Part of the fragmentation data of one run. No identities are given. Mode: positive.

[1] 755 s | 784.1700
115.0721   210; 244.0273   261; 313.1804   308; 351.2144   215; 429.2672   269; 438.7697   222; 525.8229   230; 679.4559   303; 750.9719   210; 784.1709   999

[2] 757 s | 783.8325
81.0682   137; 183.0998   125; 438.2695   145; 467.2802   125; 495.2954   130; 496.8080   127; 525.3392   168; 545.3551   146; 758.4352   127; 783.8371   999

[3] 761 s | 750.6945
215.1324   195; 409.2329   226; 438.2539   229; 469.2651   184; 525.3052   235; 525.8176   202; 641.8932   240; 677.7173   189; 714.1923   218; 750.6959   999

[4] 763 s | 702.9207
380.2169   331; 409.7431   282; 438.2628   323; 487.3073   279; 516.3214   295; 554.8459   315; 688.9141   312; 699.4105   374; 699.9276   912; 702.9305   999

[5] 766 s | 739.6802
380.2114   295; 409.2249   285; 409.7201   269; 496.2847   264; 525.2975   385; 703.1624   445; 728.4412   243; 736.4244   352; 736.6639   319; 739.6725   999

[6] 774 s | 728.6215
247.8001   248; 409.2001   202; 438.2166   335; 447.2148   226; 467.2208   218; 496.2435   196; 554.7978   209; 583.2886   205; 670.3459   207; 728.6248   999

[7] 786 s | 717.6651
194.9840   345; 197.0998   260; 327.1954   251; 380.2075   280; 396.8891   251; 409.2199   365; 431.7409   326; 641.3777   387; 714.6744   550; 717.6642   999

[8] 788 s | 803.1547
157.0881   145; 215.1290   139; 371.7191   147; 409.2312   219; 438.2469   265; 438.7651   274; 496.2826   131; 563.3392   131; 794.9117   148; 803.1459   999

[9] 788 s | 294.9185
76.9286   351; 115.9554   999; 117.9522   712; 118.9514   150; 119.9473   212; 133.9643   286; 147.9463   136; 158.9541   220; 211.9289   139; 229.9375   124

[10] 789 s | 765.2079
330.1750   314; 454.2361   337; 670.9135   418; 699.4158   392; 728.4340   455; 728.6732   433; 761.2436   363; 761.7126   433; 762.2189   437; 765.2088   999

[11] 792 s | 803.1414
248.0288   118; 267.1486   121; 380.2058   127; 409.2444   152; 438.2480   268; 453.1412   130; 513.2822   127; 795.8499   133; 797.5331   143; 803.1377   999

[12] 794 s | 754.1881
255.1310   463; 351.1909   566; 389.2191   453; 460.2390   412; 555.9866   412; 641.3759   443; 718.1735   865; 750.6882   556; 751.1822   530; 754.1932   999

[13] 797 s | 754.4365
244.1488   672; 371.2042   420; 389.2198   729; 438.7402   584; 474.2802   394; 552.2886   380; 554.3130   402; 720.9388   394; 751.1729   539; 754.4342   999

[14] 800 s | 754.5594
93.0663   188; 131.1018   191; 150.1098   214; 357.9161   186; 438.3135   219; 583.9478   247; 700.0283   233; 740.0363   259; 750.7557   184; 754.5594   999

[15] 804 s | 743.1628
330.1573   179; 351.8933   179; 435.2321   169; 438.2399   183; 447.2479   200; 505.2662   306; 706.8793   202; 725.3694   169; 737.4152   306; 743.1678   999

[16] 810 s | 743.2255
351.2120   265; 447.2755   206; 504.8214   208; 525.3229   261; 612.4066   286; 641.4018   213; 730.0020   238; 739.7178   240; 739.9753   247; 743.2231   999

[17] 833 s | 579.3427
140.0423   120; 165.1704   148; 170.0992   134; 187.1106   142; 327.2231   329; 371.1653   140; 373.2265   181; 431.2813   158; 576.4178   134; 579.3367   999

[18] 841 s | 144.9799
92.9345   62; 101.0669   65; 103.9536   760; 105.9511   421; 115.0516   100; 121.9639   999; 122.9632   83; 123.9621   609; 131.9585   616; 133.9571   328

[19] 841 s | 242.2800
100.1098   313; 101.1135   75; 128.1414   78; 130.1568   92; 142.1564   999; 143.1595   121; 184.2030   238; 186.2193   367; 187.2221   83; 242.2802   883

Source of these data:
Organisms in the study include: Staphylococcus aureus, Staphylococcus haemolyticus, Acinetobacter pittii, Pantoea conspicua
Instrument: maXis
Preparation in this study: 50% MeOH extraction of bacterial isolates; C18 reversed-phase UHPLC, Bruker maXis Impact QTOF, positive mode LC-MS/MS, 5 uL injection.
Study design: Bacterial isolates from the International Space Station were extracted with 50% methanol and profiled by C18 LC-MS/MS in positive mode. The study pairs metabolomic data with metagenomes of each isolate. Runs include isolate samples, solvent and resuspension buffer blanks.
Material: bacterial isolate extract
Method: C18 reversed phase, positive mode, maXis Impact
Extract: 50% methanol
Data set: Metabolome vs Metagenome Project
Tags: Bacteria, ISS
